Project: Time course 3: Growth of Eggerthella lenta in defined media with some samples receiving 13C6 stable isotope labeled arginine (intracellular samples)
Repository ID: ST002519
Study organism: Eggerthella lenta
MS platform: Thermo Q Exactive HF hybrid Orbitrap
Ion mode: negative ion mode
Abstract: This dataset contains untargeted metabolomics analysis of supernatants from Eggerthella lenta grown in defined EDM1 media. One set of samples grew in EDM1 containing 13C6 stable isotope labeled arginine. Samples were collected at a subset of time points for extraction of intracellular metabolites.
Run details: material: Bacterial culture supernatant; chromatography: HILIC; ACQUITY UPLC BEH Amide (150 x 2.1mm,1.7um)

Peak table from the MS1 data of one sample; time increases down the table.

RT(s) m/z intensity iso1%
169 248.0248 1.4e4 -
169 150.0264 1.3e4 -
169 137.9912 1.1e4 -
170 138.9876 3.9e4 -
170 112.9634 3.1e4 -
170 84.0092 3.0e4 -
170 179.0146 2.6e4 -
170 212.0187 2.3e4 -
170 196.0079 2.3e4 -
170 178.0183 2.1e4 -
170 158.0122 1.8e4 -
170 165.0013 1.2e4 -
170 246.0087 1.1e4 -
170 219.0101 1.0e4 -
170 168.0129 1.0e4 -
170 227.9799 8.2e3 -
170 469.7822 7.9e3 -
170 235.8597 7.8e3 -
171 134.0143 6.9e4 -
171 201.9833 2.1e4 -
171 151.0198 1.5e4 -
171 146.9414 1.3e4 -
171 159.9392 1.2e4 -
171 294.1798 1.1e4 -
171 176.0228 1.1e4 -
171 110.0248 1.1e4 -
171 309.0466 1.0e4 -
171 65.0145 9.2e3 -
171 187.8888 8.4e3 -
171 291.2002 8.4e3 -
171 131.0194 8.3e3 -
171 209.8340 8.3e3 -
171 407.8268 7.2e3 -
172 106.0165 1.4e4 -
172 103.0246 1.3e4 -
172 212.0864 1.3e4 -
172 195.0115 1.1e4 -
172 134.8713 8.9e3 -
172 158.0460 8.3e3 -
173 263.8528 2.0e4 -
173 143.0544 1.0e4 -
173 273.8824 9.0e3 -
173 276.0178 9.0e3 -
173 91.0089 8.4e3 -
174 152.0008 1.9e4 -
174 231.8666 1.4e4 -
174 136.8943 1.2e4 -
174 176.0388 1.1e4 -
174 82.9720 6.8e3 -
175 244.8969 8.9e3 -
175 482.7897 8.9e3 -
175 150.9163 7.9e3 -
176 140.9861 5.1e4 -
176 108.0455 6.9e3 -
177 113.0083 2.8e4 -
177 117.0001 1.3e4 -
177 117.0427 1.1e4 -
177 180.9731 8.6e3 -
177 165.9292 7.0e3 -
177 143.0350 6.8e3 -
178 195.8946 9.8e3 -
178 83.0252 9.0e3 -
178 246.0087 8.2e3 -
178 189.9404 7.9e3 -
178 352.8536 7.8e3 -
178 252.9807 1.1e4 -
178 102.9336 9.7e3 -
178 365.8494 7.7e3 -
179 91.0201 5.1e4 -
179 132.0158 3.5e4 -
179 91.0003 2.0e4 -
179 190.9188 1.4e4 -
179 62.9854 1.1e4 -
179 354.0318 8.4e3 -
179 407.8268 7.4e3 -
180 231.9937 1.3e4 -
180 128.0379 9.1e3 -
180 342.8538 8.0e3 -
181 299.8664 6.8e3 -
182 136.8933 1.2e4 -
182 82.9720 9.1e3 -
182 127.9240 6.8e3 -
183 390.8380 1.1e4 -
183 231.9182 9.8e3 -
183 214.8682 8.1e3 -
183 188.9495 7.1e3 -
184 379.8656 8.5e3 -
184 273.8826 7.3e3 -
184 132.0158 2.5e4 -
184 146.9697 1.2e4 -
185 118.0047 1.1e4 -
185 187.9100 9.9e3 -
186 294.8309 1.1e4 -
187 112.9645 2.2e4 -
187 132.8410 1.6e4 -
187 214.9397 1.3e4 -
187 391.8718 9.7e3 -
187 159.0663 8.2e3 -
187 119.9075 8.0e3 -
187 319.8887 7.8e3 -
187 143.9521 7.3e3 -
188 161.9137 8.6e3 -
188 178.8153 7.5e3 -
188 165.9293 7.0e3 -
188 231.9954 1.5e4 -
188 100.0405 8.6e3 -
188 125.8995 8.3e3 -
188 252.9806 7.9e3 -
188 232.8591 7.6e3 -
188 127.0149 6.7e3 -
189 212.1297 2.0e4 -
189 223.9082 1.1e4 -
189 74.0248 1.0e4 -
189 119.0170 9.9e3 -
189 104.9281 9.7e3 -
189 130.0593 8.7e3 -
189 241.9683 8.3e3 -
189 242.1764 8.2e3 -
189 128.0620 7.8e3 -
189 121.0043 7.8e3 -
189 365.8494 6.8e3 -
190 134.0142 3.3e4 -
190 112.9895 2.9e4 -
190 214.9363 1.4e4 -
190 330.8078 1.1e4 -
190 112.9914 1.1e4 -
190 367.8582 8.5e3 -
190 291.2002 8.1e3 -
190 237.9031 7.3e3 -
191 108.9357 6.2e4 -
191 112.9630 2.8e4 -
191 212.0170 2.3e4 -
191 214.8209 1.5e4 -
191 231.8651 1.2e4 -
191 385.8738 1.2e4 -
191 342.8532 1.1e4 -
191 91.0007 1.3e4 -
191 246.9282 1.2e4 -
191 132.8738 1.1e4 -
191 329.8100 1.0e4 -
191 300.9203 1.0e4 -
191 333.8387 1.0e4 -
191 102.9335 1.0e4 -
191 294.1796 9.2e3 -
191 150.9345 8.8e3 -
191 116.0330 7.3e3 -
194 91.0193 5.0e4 -
194 281.9502 9.6e3 -
194 271.9215 8.1e3 -
195 191.0005 2.5e4 -
195 236.9009 1.1e4 -
195 352.8536 1.0e4 -
195 385.8463 9.7e3 -
195 103.9493 7.9e3 -
195 102.9335 7.8e3 -
195 235.9087 7.6e3 -
195 177.9131 6.9e3 -
196 96.9602 4.5e4 -
196 219.9300 9.5e3 -
196 277.8770 9.5e3 -
196 121.0044 8.3e3 -
196 276.0178 7.8e3 -
196 273.8836 7.1e3 -
197 146.9414 1.7e4 -
197 212.0866 1.4e4 -
197 176.0388 9.6e3 -
197 297.8277 7.5e3 -
197 136.0404 7.5e3 -
197 379.8659 7.3e3 -
197 101.9411 6.8e3 -
197 193.9322 6.7e3 -
197 91.0005 1.7e4 -
197 143.0350 1.1e4 -
197 229.9730 7.8e3 -
197 139.8728 7.4e3 -
198 91.0204 4.9e4 -
198 134.0143 3.2e4 -
198 134.8946 2.8e4 -
198 214.9399 1.2e4 -
198 486.7665 8.4e3 -
199 190.8819 2.2e4 -
199 214.8681 7.8e3 -
200 136.8941 1.5e4 -
200 378.8111 1.0e4 -
200 62.9854 9.7e3 -
200 215.0101 9.2e3 -
200 235.8594 8.3e3 -
200 171.9318 7.9e3 -
200 140.9861 5.4e4 -
200 231.9182 9.5e3 -
200 206.1551 7.6e3 -
200 339.2002 7.5e3 -
200 257.9136 7.4e3 -
201 90.9872 3.7e4 -
201 233.9834 1.5e4 -
201 231.8644 1.1e4 -
201 189.9061 7.9e3 -
202 171.0431 5.4e4 -
202 198.0620 1.9e4 -
202 190.9756 1.9e4 -
202 291.1607 8.6e3 -
202 241.8302 8.0e3 -
202 359.8782 7.3e3 -
202 469.7818 6.7e3 -
203 173.0400 2.2e4 -
203 249.0595 1.2e4 -
203 119.0251 7.7e3 -
203 91.0302 7.3e3 -
203 235.9086 7.2e3 -
203 212.9794 8.0e3 -
203 193.9269 7.6e3 -
203 409.8237 7.5e3 -
204 113.0087 2.3e4 -
204 210.0596 9.3e3 -
204 65.0145 8.6e3 -
204 297.8275 8.6e3 -
205 136.8939 1.5e4 -
205 177.9132 1.0e4 -
206 90.9878 5.3e4 -
206 146.9059 1.4e4 -
206 309.0467 9.6e3 -
206 195.8947 9.2e3 -
206 189.8103 9.2e3 -
206 356.1721 8.1e3 -
206 104.9281 7.9e3 -
206 316.8334 7.9e3 -
206 173.0820 7.4e3 -
207 112.9637 2.7e4 -
207 212.0178 2.1e4 -
207 134.8371 2.0e4 -
207 132.8401 1.8e4 -
207 231.8692 1.5e4 -
207 146.9690 1.2e4 -
207 93.0459 1.0e4 -
207 357.8269 9.6e3 -
207 74.0248 8.8e3 -
207 321.8725 7.7e3 -
207 148.9702 7.6e3 -
207 140.9861 5.3e4 -
207 212.1288 1.4e4 -
207 190.9387 1.3e4 -
207 334.8639 1.1e4 -
207 203.8881 8.2e3 -
207 127.8704 7.0e3 -
210 231.9949 1.5e4 -
210 300.9203 8.7e3 -
210 242.1764 8.0e3 -
210 257.9137 7.1e3 -
210 99.0453 6.8e3 -
210 207.8370 2.4e4 -
210 132.8962 1.9e4 -
210 206.1553 9.7e3 -
210 387.8434 9.4e3 -
210 187.9363 8.4e3 -
211 134.8946 3.2e4 -
211 231.9985 1.5e4 -
211 190.9176 1.2e4 -
211 102.9334 1.0e4 -
211 370.8396 9.8e3 -
211 404.8471 9.3e3 -
211 171.0665 8.7e3 -
211 116.0584 7.2e3 -
212 113.0076 2.9e4 -
212 212.1330 2.3e4 -
212 284.8384 2.0e4 -
212 177.9032 1.9e4 -
212 146.9716 1.7e4 -
212 214.9384 1.6e4 -
212 231.8704 1.3e4 -
212 187.9083 1.3e4 -
212 121.9440 1.3e4 -
212 223.9002 1.2e4 -
212 150.9163 1.1e4 -
212 161.9137 1.1e4 -
212 214.0818 1.1e4 -
212 365.8495 9.6e3 -
212 237.9031 9.6e3 -
212 188.8878 9.6e3 -
212 214.8682 9.5e3 -
212 168.9896 9.4e3 -
212 117.0424 9.0e3 -
212 135.9710 8.2e3 -
212 119.0249 7.9e3 -
212 288.9136 7.9e3 -
213 140.9862 6.2e4 -
213 136.8942 1.1e4 -
213 291.2002 9.6e3 -
213 176.0388 9.1e3 -
213 202.9398 9.1e3 -
213 210.8676 9.0e3 -
213 121.0044 7.8e3 -
213 115.9437 7.8e3 -
213 201.8023 7.0e3 -
213 112.9810 1.3e4 -
213 184.9150 1.2e4 -
213 383.8479 7.5e3 -
213 407.8271 7.4e3 -
213 316.8333 6.8e3 -
215 229.9011 1.1e4 -
217 212.0209 2.0e4 -
217 162.9824 7.7e3 -
217 171.9319 7.2e3 -
218 99.9259 4.2e4 -
218 117.9191 1.5e4 -
218 219.9301 1.1e4 -
218 132.8738 1.0e4 -
218 385.8463 8.5e3 -
218 365.8495 8.5e3 -
218 165.0750 8.4e3 -
218 118.9254 7.8e3 -
218 242.8880 7.4e3 -
219 136.9098 4.8e4 -
219 132.8398 1.9e4 -
219 134.8373 1.6e4 -
219 269.8454 7.7e3 -
219 142.9442 7.2e3 -
219 196.8533 3.1e4 -
219 326.0369 2.4e4 -
219 146.9062 1.5e4 -
219 231.8665 1.3e4 -
219 190.9387 1.1e4 -
219 343.8939 1.0e4 -
219 342.8361 1.0e4 -
219 187.9290 9.8e3 -
219 178.9041 8.9e3 -
219 235.9940 8.4e3 -
219 335.8359 8.1e3 -
219 383.8478 8.0e3 -
219 125.8994 8.0e3 -
219 159.0664 7.8e3 -
219 83.0251 7.7e3 -
219 128.0379 7.5e3 -
219 235.8604 7.2e3 -
219 173.0820 7.1e3 -
220 299.8664 1.7e4 -
220 223.9087 1.4e4 -
220 187.9065 1.0e4 -
220 171.0663 9.8e3 -
220 331.9330 9.3e3 -
220 166.8333 7.5e3 -
220 127.8703 6.8e3 -
221 261.8926 2.6e4 -
221 212.0194 2.3e4 -
221 118.9265 1.1e4 -
221 206.1552 1.0e4 -
221 203.8881 9.2e3 -
221 146.9690 8.8e3 -
221 165.9292 8.7e3 -
221 102.9337 7.2e3 -
222 317.8305 4.1e4 -
222 316.9095 3.0e4 -
222 220.8731 8.9e3 -
222 150.9345 8.0e3 -
223 321.8726 7.5e3 -
223 263.8531 7.5e3 -
224 222.8302 2.0e4 -
224 209.8340 9.7e3 -
224 291.1606 7.9e3 -
224 65.0145 6.9e3 -
225 185.0068 1.4e4 -
225 379.8655 1.2e4 -
225 304.8620 7.4e3 -
225 139.8728 6.8e3 -
226 99.0089 3.4e4 -
226 282.8413 3.3e4 -
226 201.9971 2.6e4 -
226 194.9059 1.6e4 -
226 192.9110 1.3e4 -
226 199.9422 1.0e4 -
226 136.0404 8.0e3 -
226 140.9861 5.3e4 -
226 216.9442 5.3e4 -
226 73.0295 4.5e4 -
226 61.9975 3.5e4 -
226 206.9154 3.0e4 -
226 91.0011 2.1e4 -
226 279.8574 1.6e4 -
226 257.9477 1.5e4 -
226 241.8845 1.5e4 -
226 246.9280 1.1e4 -
226 356.1719 9.8e3 -
226 174.9781 9.4e3 -
226 296.9301 7.7e3 -
226 242.1763 7.4e3 -
227 91.0063 4.3e4 -
227 284.9318 9.7e3 -
228 142.9290 1.4e4 -
228 294.8307 9.8e3 -
229 334.8637 1.1e4 -
229 60.4760 7.9e3 -
230 253.8270 1.4e4 -
230 357.8807 1.2e4 -
230 74.0248 1.1e4 -
230 291.1605 1.0e4 -
230 100.0405 1.0e4 -
230 64.9458 9.9e3 -
230 82.9720 9.8e3 -
230 261.8134 9.2e3 -
230 391.8715 8.2e3 -
230 150.9345 7.9e3 -
